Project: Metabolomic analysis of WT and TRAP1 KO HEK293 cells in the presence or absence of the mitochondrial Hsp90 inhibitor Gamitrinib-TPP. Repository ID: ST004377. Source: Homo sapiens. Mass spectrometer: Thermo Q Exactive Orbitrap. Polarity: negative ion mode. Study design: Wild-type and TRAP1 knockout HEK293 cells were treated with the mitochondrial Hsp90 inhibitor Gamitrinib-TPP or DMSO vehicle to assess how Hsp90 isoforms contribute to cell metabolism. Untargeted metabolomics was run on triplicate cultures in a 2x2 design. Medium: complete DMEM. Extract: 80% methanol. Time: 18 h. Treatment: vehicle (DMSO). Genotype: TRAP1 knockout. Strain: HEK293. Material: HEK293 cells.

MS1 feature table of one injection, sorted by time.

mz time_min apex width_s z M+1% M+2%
408.879 15.89 1.6e5 55 - - -
301.484 15.89 7.4e4 21 2 38 -
356.910 15.89 2.9e4 75 - - -
474.844 15.89 2.8e4 63 - - -
132.030 15.91 2.4e5 28 - - -
271.473 15.91 7.7e4 24 - - -
104.035 15.91 3.9e4 93 - - -
124.007 15.94 6.2e4 86 - - -
414.888 15.94 3.7e4 26 - - -
372.884 15.96 2.4e4 28 - - -
339.200 15.98 2.5e4 74 - - -
312.856 15.98 2.5e4 18 - - -
179.976 15.98 2.3e4 18 - - -
240.871 16.00 1.1e5 37 - - -
155.021 16.00 2.4e4 9 - - -
234.872 16.02 7.9e4 34 - - -
186.934 16.02 3.6e4 63 - - -
318.848 16.02 3.2e4 37 - - -
237.871 16.05 8.3e4 36 - - -
242.873 16.05 4.6e4 38 - - -
236.871 16.05 4.4e4 36 - - -
197.895 16.05 3.5e4 38 - - -
155.009 16.05 3.3e4 49 - - -
159.894 16.05 2.9e4 24 - - -
200.912 16.05 2.6e4 8 - - -
315.849 16.05 2.3e4 26 - - -
162.894 16.07 4.3e4 34 - - -
274.907 16.07 3.8e4 101 - - -
196.895 16.09 2.6e5 32 - - -
390.116 16.09 5.9e4 17 - - -
162.956 16.09 5.2e4 50 - - -
352.850 16.09 4.0e4 28 - - -
160.893 16.09 3.4e4 32 - - -
100.986 16.11 4.5e4 211 - - -
239.872 16.11 4.4e4 40 - - -
432.126 16.11 2.5e4 8 - - -
579.030 16.13 2.6e5 16 1 17 -
402.995 16.13 5.3e4 20 - - -
275.872 16.13 3.4e4 26 - - -
186.519 16.13 3.3e4 54 - - -
